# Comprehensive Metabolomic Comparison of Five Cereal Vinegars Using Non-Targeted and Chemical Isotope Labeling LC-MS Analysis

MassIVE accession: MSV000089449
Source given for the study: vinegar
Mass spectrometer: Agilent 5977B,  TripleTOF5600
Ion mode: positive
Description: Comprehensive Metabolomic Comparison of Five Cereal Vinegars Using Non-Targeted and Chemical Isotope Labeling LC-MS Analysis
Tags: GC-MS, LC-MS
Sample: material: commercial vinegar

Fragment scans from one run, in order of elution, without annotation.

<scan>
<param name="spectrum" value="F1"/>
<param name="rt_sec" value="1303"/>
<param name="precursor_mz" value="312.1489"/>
<mzs>266.144 264.121 210.111 208.104 236.133 246.110 284.157 252.910 208.032 109.989 248.130 196.916 206.078 84.959 238.123 234.119 118.944 174.878 270.906 262.120 244.093 236.090 141.962 194.094 182.085 149.026</mzs>
<intensities>999 245 123 115 105 99 83 78 63 55 52 46 35 35 34 34 30 29 27 27 26 25 20 15 15 13</intensities>
</scan>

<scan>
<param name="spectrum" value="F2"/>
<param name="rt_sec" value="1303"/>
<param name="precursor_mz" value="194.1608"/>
<mzs>135.044 107.049 77.040 134.892 58.068 79.054 152.899 89.040 120.089 65.039 51.025 78.049 133.064 55.938 55.019 51.033 71.928</mzs>
<intensities>999 737 372 147 109 51 38 31 29 28 24 23 15 15 15 14 11</intensities>
</scan>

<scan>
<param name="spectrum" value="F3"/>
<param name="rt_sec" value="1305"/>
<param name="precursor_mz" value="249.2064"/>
<mzs>231.143 161.094 207.916 156.892 84.960 91.054 189.004 98.975 59.052 178.081 55.937 93.066 199.852 189.030 118.922 77.040 203.105 79.050 133.069 57.074 119.084 193.131 166.931 55.944</mzs>
<intensities>999 597 559 555 433 317 304 303 298 295 269 267 235 228 181 170 158 148 128 125 121 77 72 41</intensities>
</scan>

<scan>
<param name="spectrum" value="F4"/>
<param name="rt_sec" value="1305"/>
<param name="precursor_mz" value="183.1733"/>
<mzs>56.945 97.969 168.066 115.056 105.032 77.039 98.983 72.941 80.976 55.935 100.930 96.938 55.941 67.936 51.022 128.064 51.944 141.953 141.962 137.959 96.933 89.035 63.023 115.051 112.936 53.042 127.054 67.055</mzs>
<intensities>999 654 219 201 200 194 178 145 141 141 121 98 95 65 65 59 57 48 46 46 40 37 31 29 28 19 15 11</intensities>
</scan>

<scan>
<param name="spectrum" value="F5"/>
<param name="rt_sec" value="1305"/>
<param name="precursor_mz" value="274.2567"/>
<mzs>201.046 173.048 229.202 194.166 84.961 129.070 128.061 67.056 256.179 133.020 127.052 77.044 112.086 183.031 158.091 154.072 211.164 51.024 86.959 176.146 95.087 146.916 55.057 109.105 81.075 79.063 141.073</mzs>
<intensities>999 168 143 132 94 74 59 53 50 48 47 46 45 43 40 39 31 30 29 28 26 25 23 22 19 19 12</intensities>
</scan>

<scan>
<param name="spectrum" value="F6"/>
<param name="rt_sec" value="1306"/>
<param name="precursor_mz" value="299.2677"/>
<mzs>283.048 267.013 250.990 72.083 281.048 207.011 193.002 258.078 209.023 205.010 192.989 250.975 154.973 188.980 132.891 69.071 177.980 57.079 56.950 207.033 253.107 194.973</mzs>
<intensities>999 605 475 412 396 202 115 82 74 73 71 71 64 53 44 42 34 29 29 28 20 18</intensities>
</scan>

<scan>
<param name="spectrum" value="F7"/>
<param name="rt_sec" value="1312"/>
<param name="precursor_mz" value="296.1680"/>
<mzs>69.047 84.961 194.867 149.014 254.859 59.054 93.077 180.871 55.942 169.863 164.830</mzs>
<intensities>999 293 197 173 169 163 102 95 53 46 45</intensities>
</scan>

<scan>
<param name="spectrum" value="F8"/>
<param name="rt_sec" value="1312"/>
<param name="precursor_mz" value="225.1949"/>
<mzs>209.028 192.997 166.982 162.951 191.004 177.973 164.962 160.966 135.010 180.964 120.995 135.004 190.976 117.002 165.072 207.041 55.058 127.044 208.024 193.025 105.070 178.977 166.055 73.051 84.961 150.050 147.002 143.117 77.036 135.022 73.047 119.997 207.025 191.994 179.138 77.042</mzs>
<intensities>999 686 132 95 70 68 54 53 38 37 36 27 26 25 24 23 22 21 20 19 19 19 18 18 17 17 17 17 16 16 16 15 13 13 12 12</intensities>
</scan>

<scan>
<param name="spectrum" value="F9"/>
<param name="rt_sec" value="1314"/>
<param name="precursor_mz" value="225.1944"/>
<mzs>209.031 192.998 164.965 162.953 105.033 207.038 190.996 73.050 192.001 117.003 166.980 211.017 118.999 135.008 120.997 177.980 191.019 75.029 101.951 77.041 134.917 195.109 164.932 100.115 208.038 95.091 178.985 61.041 67.939 166.063 180.962 67.055 143.114 75.044 134.011 115.003</mzs>
<intensities>999 831 131 110 92 74 58 50 49 45 43 38 37 36 34 33 32 31 28 27 27 26 24 23 22 21 21 21 20 18 17 15 15 15 14 13</intensities>
</scan>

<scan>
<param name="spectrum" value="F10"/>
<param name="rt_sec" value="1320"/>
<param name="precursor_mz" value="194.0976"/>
<mzs>107.049 135.041 77.040 192.080 58.070 55.935 134.896 53.042 134.888 79.061 194.095 51.027</mzs>
<intensities>999 879 652 131 126 106 83 69 55 42 33 17</intensities>
</scan>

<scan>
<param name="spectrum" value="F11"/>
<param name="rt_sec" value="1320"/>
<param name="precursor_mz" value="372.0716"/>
<mzs>267.998 251.963 73.050 250.968 266.994 356.079 356.064 249.982 282.050 249.997 267.006 223.937 269.976 266.011 207.033 251.946 286.003 266.026 265.013 248.979 133.009 74.050 129.051 281.056 248.996 148.071 55.941 206.996 222.930 133.083</mzs>
<intensities>999 415 311 296 228 222 212 187 135 119 114 97 80 79 77 68 55 53 53 51 50 46 43 36 34 26 24 23 16 12</intensities>
</scan>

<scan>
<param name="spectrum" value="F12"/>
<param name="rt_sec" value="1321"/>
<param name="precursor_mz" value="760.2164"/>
<mzs>281.061 356.068 341.011 207.035 281.047 73.054</mzs>
<intensities>999 726 710 369 215 110</intensities>
</scan>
